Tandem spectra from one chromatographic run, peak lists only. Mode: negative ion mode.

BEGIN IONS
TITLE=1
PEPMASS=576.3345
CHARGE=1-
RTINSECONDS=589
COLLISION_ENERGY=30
61.9872 100
165.0967 3
165.1449 4
173.9493 3
225.9995 3
258.0270 3
432.0339 3
468.5033 4
481.3513 3
574.2997 3
END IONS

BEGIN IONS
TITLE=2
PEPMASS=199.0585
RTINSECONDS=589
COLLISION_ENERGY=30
61.9872 100
80.0073 3
88.0737 3
162.8390 20
164.8360 16
165.0947 4
165.1450 4
195.2355 3
END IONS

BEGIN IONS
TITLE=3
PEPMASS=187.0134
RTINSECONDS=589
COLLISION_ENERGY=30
50.4234 58
53.1804 53
74.5273 60
77.0820 56
82.2783 61
95.6652 64
153.3172 73
164.5160 70
165.1522 86
187.0139 100
END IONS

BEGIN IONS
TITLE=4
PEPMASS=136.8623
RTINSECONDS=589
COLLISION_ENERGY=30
63.9478 5
66.0084 7
66.8975 5
93.0336 15
99.9243 8
108.0209 7
109.0509 15
136.8622 100
END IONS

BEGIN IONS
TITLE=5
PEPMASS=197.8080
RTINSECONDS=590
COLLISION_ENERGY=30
61.9870 21
91.0856 5
160.8419 36
162.8389 100
165.1446 6
176.1473 5
193.9330 5
197.8089 49
END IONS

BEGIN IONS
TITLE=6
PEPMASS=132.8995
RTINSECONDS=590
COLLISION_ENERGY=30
68.9946 100
112.9848 28
115.9198 11
132.8995 36
END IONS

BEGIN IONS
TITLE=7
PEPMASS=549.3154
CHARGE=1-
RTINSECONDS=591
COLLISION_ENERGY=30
84.0249 54
146.0818 100
165.1425 76
165.1942 50
277.1255 61
326.3587 63
365.3728 58
470.6588 55
END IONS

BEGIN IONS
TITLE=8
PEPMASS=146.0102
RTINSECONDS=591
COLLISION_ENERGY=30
61.9872 100
146.0107 3
END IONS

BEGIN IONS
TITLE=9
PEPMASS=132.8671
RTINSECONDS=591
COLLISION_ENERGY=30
68.9946 95
71.0125 3
106.0405 2
112.9846 30
115.0028 4
115.9198 13
132.8672 100
END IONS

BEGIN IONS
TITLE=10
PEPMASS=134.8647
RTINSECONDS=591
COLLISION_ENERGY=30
99.9247 26
134.8650 100
END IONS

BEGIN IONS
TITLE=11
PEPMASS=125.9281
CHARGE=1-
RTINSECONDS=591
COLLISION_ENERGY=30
59.7773 3
60.2073 3
64.6410 3
71.3907 3
74.6692 3
82.7280 3
99.6125 3
125.9280 100
END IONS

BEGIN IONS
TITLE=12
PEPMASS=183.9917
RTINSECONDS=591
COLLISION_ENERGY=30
68.9946 100
69.9979 30
90.0085 11
112.9846 78
113.9882 66
165.1418 9
165.1532 11
END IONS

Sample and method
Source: Homo sapiens
MS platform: Thermo Q Exactive Orbitrap
Preparation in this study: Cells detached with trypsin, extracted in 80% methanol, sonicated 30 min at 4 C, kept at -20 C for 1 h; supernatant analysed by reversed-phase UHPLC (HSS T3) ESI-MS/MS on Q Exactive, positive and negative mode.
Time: 24 h
Method: negative mode, reversed phase
Strain: T24 bladder cancer cell line
Material: cultured cells
Sample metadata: chromatography: Reversed phase; Acquity UPLC HSS T3 (150 x 2.1mm,1.8um)
Study: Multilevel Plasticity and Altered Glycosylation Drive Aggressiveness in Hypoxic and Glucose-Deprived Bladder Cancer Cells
